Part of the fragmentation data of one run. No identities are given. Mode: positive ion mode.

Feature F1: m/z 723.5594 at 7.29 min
[579.5387, 23], [580.5383, 268], [581.5392, 226], [582.5438, 1000],
[723.5634, 927]

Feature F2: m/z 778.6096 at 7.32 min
[59.0632, 12], [579.5336, 453], [720.5543, 277], [743.6254, 10],
[778.6063, 1000]

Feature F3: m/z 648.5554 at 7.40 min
[59.0676, 18], [167.1046, 79], [185.1121, 87], [194.1167, 16],
[437.4009, 189], [564.4703, 55], [564.5139, 55], [648.5590, 1000]

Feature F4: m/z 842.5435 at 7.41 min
[579.5198, 10], [579.5459, 20], [601.5174, 40], [725.5004, 109],
[737.4225, 9], [784.5822, 411], [842.5413, 1000]

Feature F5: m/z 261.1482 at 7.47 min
[98.9764, 1000], [99.9800, 537], [140.0064, 564], [141.0107, 212],
[158.9972, 75], [159.0417, 75], [160.0034, 377]

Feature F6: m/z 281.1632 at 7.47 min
[121.0290, 56], [122.0316, 34], [123.0347, 34], [149.0229, 520],
[150.0257, 826], [151.0280, 1000], [205.0870, 41], [206.0876, 82],
[207.0914, 155], [281.1664, 258]

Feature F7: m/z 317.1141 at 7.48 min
[59.0615, 16], [88.1171, 19], [128.9493, 8], [196.9377, 29],
[256.9593, 105], [282.2498, 46], [317.1140, 1000]

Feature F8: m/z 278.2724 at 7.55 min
[88.1119, 47], [98.9765, 225], [104.9948, 51], [107.0701, 26],
[121.0271, 27], [149.0224, 1000], [158.0120, 473], [205.0829, 390],
[218.0342, 203], [218.0717, 92], [243.1281, 58], [261.2433, 147]

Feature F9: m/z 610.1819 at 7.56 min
[73.0490, 21], [147.0582, 24], [221.0829, 96], [266.9989, 97],
[281.0522, 75], [281.0724, 17], [355.0713, 385], [400.9900, 139],
[415.0375, 91], [442.2256, 10], [498.2913, 67], [553.3419, 47],
[554.3118, 88], [610.1801, 1000]

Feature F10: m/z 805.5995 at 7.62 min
[142.1331, 93], [143.1178, 332], [143.1538, 775], [301.1402, 43],
[413.2620, 101], [414.2597, 317], [415.2654, 188], [663.4533, 64],
[685.4360, 130], [745.4263, 238], [745.4694, 161], [745.5015, 34],
[745.5303, 51], [747.4855, 17], [805.5942, 1000]

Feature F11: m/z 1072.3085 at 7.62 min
[221.0850, 8], [223.0624, 6], [266.9977, 11], [281.0494, 33],
[295.1012, 6], [297.0841, 9], [341.0185, 31], [355.0689, 133],
[371.0995, 134], [429.0879, 92], [445.1184, 99], [503.1048, 39],
[519.1396, 16], [577.1295, 13], [799.1931, 7], [815.2191, 8],
[1037.2612, 126], [1072.3075, 1000]

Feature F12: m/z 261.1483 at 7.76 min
[88.1143, 99], [98.9745, 1000], [99.9754, 105], [141.0061, 125],
[158.9937, 200], [159.0391, 599], [160.0009, 67]

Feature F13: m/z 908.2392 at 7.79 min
[223.0639, 14], [266.9999, 15], [281.0499, 36], [297.0810, 15],
[299.0613, 10], [341.0153, 41], [355.0676, 131], [371.0987, 160],
[415.0460, 5], [429.0872, 76], [445.1183, 108], [447.0982, 5],
[503.0999, 9], [519.1373, 19], [813.3596, 11], [905.4153, 5],
[908.2387, 1000]

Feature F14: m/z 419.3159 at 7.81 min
[71.0898, 161], [85.0989, 138], [127.1509, 240], [141.1075, 59],
[149.0260, 698], [218.0622, 49], [237.0008, 26], [275.1629, 83],
[275.1805, 55], [293.1751, 285], [358.9509, 189], [419.3215, 1000]

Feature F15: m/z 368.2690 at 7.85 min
[88.1131, 1000], [89.1158, 541], [90.1120, 32], [90.1234, 53],
[199.9659, 157], [281.0974, 37], [322.3035, 40], [323.3026, 40],
[351.2639, 125], [368.2707, 563]

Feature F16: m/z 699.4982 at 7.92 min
[120.9656, 6], [425.3272, 7], [426.3268, 14], [551.5067, 5],
[552.5068, 18], [579.5358, 147], [601.5158, 189], [682.4742, 5],
[697.2582, 8], [699.4930, 1000]

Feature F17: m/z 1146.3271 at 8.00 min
[221.0851, 6], [267.0008, 9], [281.0513, 27], [297.0828, 6],
[341.0186, 26], [355.0711, 102], [371.1006, 116], [415.0331, 6],
[429.0887, 98], [445.1212, 78], [503.1071, 36], [519.1419, 16],
[577.1227, 10], [1095.2494, 9], [1111.2908, 121], [1146.3290, 1000]

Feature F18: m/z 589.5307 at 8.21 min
[59.0630, 253], [553.7702, 28], [571.4088, 29], [589.5388, 1000]

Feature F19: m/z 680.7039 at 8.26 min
[439.2039, 35], [495.2631, 170], [551.3268, 190], [607.3895, 284],
[663.4532, 1000], [680.7068, 21]

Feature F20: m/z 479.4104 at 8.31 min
[88.1126, 1000], [89.1158, 219]

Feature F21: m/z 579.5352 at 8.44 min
[301.1411, 1000], [579.5325, 912]

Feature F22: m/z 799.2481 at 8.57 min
[59.0624, 53], [113.1317, 14], [149.0196, 34], [150.0259, 17],
[167.0354, 12], [279.1546, 14], [280.1694, 20], [391.2855, 117],
[392.2914, 93], [565.1397, 20], [634.8332, 13], [694.8435, 11],
[737.4344, 38], [737.4675, 16], [738.8682, 17], [739.1182, 17],
[739.1476, 14], [739.4272, 30], [741.5892, 22], [755.4589, 32],
[788.1517, 12], [799.2487, 1000]

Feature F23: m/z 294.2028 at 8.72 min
[57.0714, 28], [102.1280, 36], [131.9615, 23], [133.1025, 41],
[146.0676, 21], [157.0497, 57], [159.0834, 52], [161.0950, 1000],
[164.0674, 24], [165.0540, 32], [175.1129, 69], [179.1072, 21],
[203.1059, 468], [221.1167, 701], [235.1700, 88], [238.1418, 90],
[259.1142, 26], [259.1665, 60], [277.1231, 42], [277.1797, 591],
[277.2127, 69], [277.2332, 82]

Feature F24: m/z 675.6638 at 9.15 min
[360.3522, 329], [640.6283, 1000], [658.6374, 35], [675.6655, 212]

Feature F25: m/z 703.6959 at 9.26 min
[344.2577, 12], [703.6982, 1000]

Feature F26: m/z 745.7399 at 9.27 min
[88.0749, 126], [88.1140, 289], [685.4461, 27], [685.6254, 135],
[745.7427, 1000]

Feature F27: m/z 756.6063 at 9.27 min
[337.2406, 127], [355.2460, 11], [365.1346, 6], [397.2859, 18],
[696.5817, 281], [756.6068, 1000]

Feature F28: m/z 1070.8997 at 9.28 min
[413.2643, 797], [663.4567, 21], [680.6150, 1000], [1070.8951, 912]

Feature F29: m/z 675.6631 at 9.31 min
[360.3519, 145], [640.6277, 1000], [658.6376, 29], [675.6656, 140]

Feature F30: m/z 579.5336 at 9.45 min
[301.1408, 1000], [579.5333, 390]

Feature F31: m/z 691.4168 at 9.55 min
[301.1401, 324], [413.2661, 1000], [691.4152, 384]

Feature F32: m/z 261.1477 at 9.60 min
[97.0690, 71], [98.9750, 1000], [99.9754, 88], [99.9855, 88],
[140.0010, 289], [140.9632, 95], [140.9999, 57], [141.0091, 247],
[158.9939, 338], [159.9963, 132], [160.0105, 142], [160.0190, 61],
[160.0358, 182], [160.0552, 61], [200.0586, 170], [200.9240, 68],
[201.0200, 170], [201.0637, 284], [201.0931, 102], [242.9497, 37],
[242.9753, 262], [243.0884, 300]

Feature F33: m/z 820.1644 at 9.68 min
[430.2377, 17], [514.7028, 13], [515.6820, 13], [515.7101, 165],
[516.7120, 127], [516.7495, 37], [517.7143, 61], [518.7180, 51],
[563.5454, 47], [611.8708, 93], [611.9001, 14], [612.8655, 28],
[612.8912, 50], [661.8110, 29], [722.4727, 45], [741.8326, 30],
[743.6000, 23], [743.6310, 94], [775.8506, 31], [785.6746, 47],
[803.6839, 169], [820.1740, 1000]

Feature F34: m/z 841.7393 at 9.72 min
[223.0560, 91], [266.9980, 85], [281.0476, 299], [341.0286, 56],
[355.0698, 903], [356.0710, 181], [371.1012, 764], [372.1003, 219],
[429.0853, 451], [430.0972, 108], [445.1212, 349], [721.4695, 281],
[737.4423, 521], [763.5053, 96], [764.5032, 1000], [776.5402, 668],
[781.4534, 97], [781.4856, 390], [783.6296, 73], [794.5492, 356],
[794.5684, 233], [824.5963, 113]

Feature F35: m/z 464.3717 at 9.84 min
[74.0979, 579], [88.1119, 25], [149.0234, 16], [207.0358, 15],
[301.1382, 12], [341.0153, 29], [341.0721, 13], [343.0121, 44],
[377.2320, 29], [391.2975, 14], [423.3239, 12], [431.0823, 70],
[447.1136, 53], [447.1292, 16], [464.3741, 1000]

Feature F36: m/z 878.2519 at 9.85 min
[207.0304, 161], [223.0708, 139], [267.0001, 91], [268.9796, 46],
[281.0543, 281], [297.0889, 164], [341.0166, 138], [355.0701, 662],
[371.1000, 919], [429.0912, 362], [445.1228, 368], [503.0953, 125],
[738.4565, 51], [757.9000, 77], [760.8715, 77], [818.1381, 186],
[818.4813, 160], [818.5317, 213], [830.6399, 54], [847.4303, 108],
[861.4960, 109], [878.2432, 1000]

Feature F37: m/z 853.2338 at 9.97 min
[413.2744, 28], [547.7551, 18], [547.7763, 16], [548.7728, 283],
[548.8070, 34], [549.7751, 183], [550.7672, 30], [551.7705, 15],
[611.8802, 23], [612.8790, 146], [613.8837, 64], [613.9152, 23],
[713.8992, 13], [748.9919, 14], [774.8245, 14], [793.0142, 14],
[793.2248, 50], [793.3798, 14], [802.6179, 18], [817.3881, 43],
[835.8677, 33], [853.2313, 1000]

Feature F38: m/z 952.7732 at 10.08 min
[223.0653, 21], [266.9995, 23], [281.0509, 74], [282.0549, 17],
[297.0828, 37], [341.0153, 72], [342.0210, 14], [355.0698, 223],
[356.0767, 51], [371.1022, 236], [372.1009, 56], [429.0889, 113],
[430.0955, 19], [445.1201, 114], [446.1194, 45], [503.1055, 35],
[621.3065, 17], [845.5445, 88], [875.5945, 25], [887.6438, 13],
[905.6443, 35], [952.7700, 1000]

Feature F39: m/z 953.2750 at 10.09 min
[221.0838, 17], [223.0625, 30], [266.9987, 36], [281.0519, 83],
[282.0501, 22], [297.0819, 30], [341.0164, 62], [342.0215, 25],
[355.0678, 250], [356.0676, 56], [357.0673, 29], [371.1011, 259],
[372.1011, 85], [373.0931, 38], [429.0831, 107], [430.0873, 41],
[431.0822, 18], [445.1198, 127], [446.1192, 46], [447.1193, 26],
[503.1103, 35], [953.2720, 1000]

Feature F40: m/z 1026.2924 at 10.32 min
[207.0345, 9], [221.0842, 10], [223.0627, 23], [267.0013, 28],
[281.0497, 77], [295.1112, 6], [297.0816, 33], [341.0155, 74],
[355.0700, 252], [356.0735, 9], [371.1015, 272], [415.0351, 16],
[429.0874, 130], [445.1179, 152], [503.1054, 50], [519.1354, 27],
[906.2904, 12], [907.2568, 6], [908.2856, 52], [1026.2916, 1000]

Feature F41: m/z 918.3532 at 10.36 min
[611.9294, 30], [612.8840, 235], [613.8895, 763], [614.8978, 240],
[615.8937, 29], [915.4178, 34], [918.3491, 1000]

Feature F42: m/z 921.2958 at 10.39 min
[611.8776, 7], [612.8807, 8], [613.8904, 43], [614.8935, 132],
[615.8969, 202], [616.8994, 185], [617.9013, 8], [632.8528, 8],
[633.8588, 9], [918.3667, 13], [921.3035, 1000]

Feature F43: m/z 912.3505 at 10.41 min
[606.8501, 88], [607.8550, 891], [608.8608, 1000], [609.8672, 920],
[610.8731, 702], [611.8801, 527], [612.8856, 347], [613.8891, 135],
[909.4084, 34]

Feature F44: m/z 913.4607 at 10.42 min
[607.8532, 111], [608.8610, 886], [609.8671, 1000], [610.8726, 880],
[611.8792, 653], [612.8862, 420], [613.8913, 196], [614.8917, 27],
[910.4011, 33]

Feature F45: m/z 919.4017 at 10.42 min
[612.8884, 157], [613.8907, 754], [614.8943, 1000], [615.9037, 238],
[916.4178, 52]

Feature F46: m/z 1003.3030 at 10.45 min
[102.1282, 33], [918.2694, 70], [918.3073, 31], [921.2975, 670],
[959.2818, 20], [1003.2881, 1000]

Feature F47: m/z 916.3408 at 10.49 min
[610.8712, 55], [611.8785, 424], [612.8850, 394], [613.8911, 175],
[614.8941, 21], [913.4164, 11], [916.3375, 1000]

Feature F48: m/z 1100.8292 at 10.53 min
[223.0670, 9], [266.9988, 11], [281.0504, 30], [297.0831, 7],
[341.0159, 28], [342.0215, 6], [355.0706, 105], [356.0694, 26],
[371.1001, 96], [372.0992, 22], [429.0928, 54], [430.0889, 17],
[445.1201, 58], [446.1141, 31], [503.1094, 16], [504.0983, 6],
[519.1327, 8], [1040.6842, 9], [1040.8025, 9], [1047.7274, 5],
[1065.7181, 13], [1100.8354, 1000]

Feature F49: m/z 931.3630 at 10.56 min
[610.8776, 51], [611.8832, 68], [612.8871, 52], [613.8868, 19],
[613.9178, 8], [625.8810, 9], [626.8990, 129], [627.9087, 136],
[628.9135, 73], [629.8962, 9], [629.9318, 24], [871.1364, 5],
[931.3584, 1000]

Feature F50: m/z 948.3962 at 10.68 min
[610.8718, 7], [611.8754, 65], [612.8837, 61], [613.8931, 25],
[641.8945, 6], [642.9362, 8], [643.9358, 156], [644.9395, 137],
[645.9485, 51], [888.5508, 5], [948.3940, 1000]

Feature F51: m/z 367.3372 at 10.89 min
[88.1135, 1000], [89.1165, 349], [322.3081, 38], [367.3362, 233]

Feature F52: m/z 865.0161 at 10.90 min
[579.5293, 1000]

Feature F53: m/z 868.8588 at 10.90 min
[579.5341, 410], [580.5369, 957], [581.5396, 1000], [866.0538, 22]

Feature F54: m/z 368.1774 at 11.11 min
[88.1123, 1000], [89.1157, 457], [90.1164, 56], [102.1275, 27],
[199.9655, 60], [301.1369, 33], [323.3153, 46]

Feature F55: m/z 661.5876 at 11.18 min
[293.2455, 18], [301.1410, 145], [383.1448, 44], [383.2129, 5],
[383.3295, 12], [579.2831, 9], [661.5894, 1000]

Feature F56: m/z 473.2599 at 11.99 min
[59.0624, 57], [88.1125, 24], [226.9925, 27], [301.1407, 76],
[378.9213, 30], [413.2654, 1000], [414.2684, 90], [415.2641, 42],
[428.9848, 21], [473.2640, 618]

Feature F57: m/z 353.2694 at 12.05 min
[59.0638, 22], [74.0978, 1000], [75.1010, 280], [127.0868, 21],
[226.9944, 22], [248.9792, 212], [270.1121, 22], [292.9716, 45]

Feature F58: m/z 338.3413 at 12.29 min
[59.0627, 1000], [60.0656, 182], [60.0831, 215], [88.1136, 35],
[135.1156, 22], [149.0215, 89], [205.0867, 21], [256.2613, 25],
[277.9639, 26], [278.9317, 34], [279.1566, 55], [280.0956, 30],
[303.1784, 29], [303.3103, 29], [321.2390, 29], [321.3116, 65],
[338.3416, 685]

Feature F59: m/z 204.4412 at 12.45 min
[62.9306, 35], [79.0561, 26], [81.0718, 36], [85.9464, 56],
[95.0864, 49], [102.9687, 71], [103.9555, 152], [110.9531, 27],
[123.0805, 183], [127.9555, 605], [131.9614, 31], [141.0910, 34],
[149.0217, 122], [151.0751, 89], [162.9658, 33], [169.0852, 294],
[169.1236, 34], [169.9661, 1000], [186.9929, 664], [187.0960, 198],
[187.1306, 32], [187.9765, 37]

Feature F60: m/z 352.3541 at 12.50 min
[74.0976, 794], [279.0944, 16], [352.3570, 1000]

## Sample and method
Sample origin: Homo sapiens
Run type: standard
Material: lipid standards
Method: reversed-phase LC-MS positive mode QTOF
Project: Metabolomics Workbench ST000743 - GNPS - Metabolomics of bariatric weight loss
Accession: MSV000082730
